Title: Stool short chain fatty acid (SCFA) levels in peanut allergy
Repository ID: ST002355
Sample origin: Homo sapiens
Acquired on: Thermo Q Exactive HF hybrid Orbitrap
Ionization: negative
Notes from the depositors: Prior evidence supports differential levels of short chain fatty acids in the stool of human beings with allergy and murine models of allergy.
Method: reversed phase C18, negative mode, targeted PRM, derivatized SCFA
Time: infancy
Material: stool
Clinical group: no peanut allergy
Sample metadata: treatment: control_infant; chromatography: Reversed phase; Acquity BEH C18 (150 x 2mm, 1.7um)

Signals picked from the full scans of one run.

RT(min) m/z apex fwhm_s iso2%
9.37 365.8893 5.4e3 7 -
9.37 159.8931 5.2e3 9 -
9.37 188.8871 4.3e3 5 -
9.37 423.0997 4.1e3 2 -
9.37 226.9006 3.8e3 3 -
9.37 379.8213 3.8e3 8 -
9.37 375.8782 1.4e4 13 -
9.37 160.9347 1.0e4 11 -
9.37 273.1711 5.7e3 4 -
9.37 181.0157 4.7e3 9 -
9.37 315.8335 4.5e3 6 -
9.37 322.8935 4.3e3 2 -
9.37 363.8760 4.2e3 4 -
9.37 195.9241 4.0e3 4 -
9.37 207.0507 3.8e3 5 -
9.38 420.8416 1.1e4 13 -
9.38 339.1426 8.5e3 7 -
9.38 271.1554 6.4e3 6 -
9.38 297.9008 6.3e3 11 -
9.38 325.9067 5.2e3 10 -
9.38 390.8748 3.9e3 4 -
9.38 374.1726 6.5e3 4 -
9.38 320.9040 6.2e3 10 -
9.38 410.1625 4.0e3 2 -
9.38 460.0868 3.9e3 2 -
9.38 324.8824 3.8e3 6 -
9.39 163.8966 8.5e3 11 -
9.39 275.9063 4.9e3 10 -
9.39 264.9095 4.7e3 10 -
9.39 437.8488 4.1e3 6 -
9.39 368.8899 1.1e4 14 -
9.39 358.1780 1.0e4 4 -
9.39 309.8799 6.3e3 10 -
9.39 288.9368 5.1e3 11 -
9.39 401.8855 4.8e3 11 -
9.39 312.1360 4.2e3 3 -
9.39 432.8656 4.1e3 4 -
9.39 296.9817 3.7e3 4 -
9.39 215.9299 1.7e4 2 -
9.39 217.9279 1.4e4 3 -
9.39 174.0014 4.4e3 11 -
9.39 219.9499 4.4e3 7 -
9.39 321.9040 4.4e3 9 -
9.39 210.9833 4.1e3 4 -
9.40 154.9730 9.5e3 11 -
9.40 293.8852 9.1e3 10 -
9.40 425.1622 5.9e3 2 -
9.40 297.0617 5.7e3 9 -
9.40 462.8797 3.8e3 4 -
9.40 209.8334 3.7e3 2 -
9.40 299.1602 1.1e4 10 -
9.40 357.1091 4.4e3 8 -
9.40 248.8909 4.0e3 2 -
9.41 265.9108 1.7e4 12 -
9.41 215.8682 1.3e4 13 -
9.41 343.1589 9.3e3 12 -
9.41 399.9202 8.4e3 12 -
9.41 287.9058 5.7e3 11 -
9.41 157.8714 5.7e3 4 -
9.41 345.8646 4.9e3 6 -
9.41 382.1311 4.8e3 10 -
9.41 397.0786 4.6e3 10 -
9.41 423.0997 4.1e3 3 -
9.41 428.9609 5.4e3 3 -
9.41 199.0971 5.1e3 7 -
9.41 428.9786 4.4e3 2 -
9.42 279.9548 7.8e3 11 -
9.42 427.1112 6.9e3 7 -
9.42 477.0111 6.0e3 2 -
9.42 426.9628 5.8e3 3 -
9.42 323.1690 4.0e3 4 -
9.42 245.2295 3.8e3 3 -
9.42 416.9822 3.7e3 2 -
9.42 187.9339 3.7e3 9 -
9.43 361.8726 1.3e4 13 -
9.43 169.8329 1.1e4 9 -
9.43 332.0771 9.7e3 3 -
9.43 449.0160 7.9e3 3 -
9.43 157.8716 5.5e3 3 -
9.43 467.0549 5.5e3 1 -
9.43 476.0025 5.2e3 2 -
9.43 466.9527 5.1e3 2 -
9.43 442.8944 1.4e4 14 -
9.43 227.0924 7.3e3 11 -
9.43 334.1411 4.4e3 2 -
9.44 265.8512 8.1e3 11 -
9.44 157.0498 7.2e3 12 -
9.44 297.2445 5.8e3 6 -
9.44 304.9177 5.4e3 7 -
9.44 464.9552 4.8e3 2 -
9.44 253.9037 4.4e3 6 -
9.44 199.9209 1.2e4 12 -
9.44 217.8653 8.1e3 12 -
9.44 377.8442 5.1e3 8 -
9.45 371.1536 2.2e4 7 -
9.45 150.9460 5.3e3 11 -
9.45 295.8820 3.8e3 3 -
9.45 342.8732 3.7e3 4 -
9.45 290.8989 3.7e3 4 -
9.45 189.9206 1.0e4 13 -
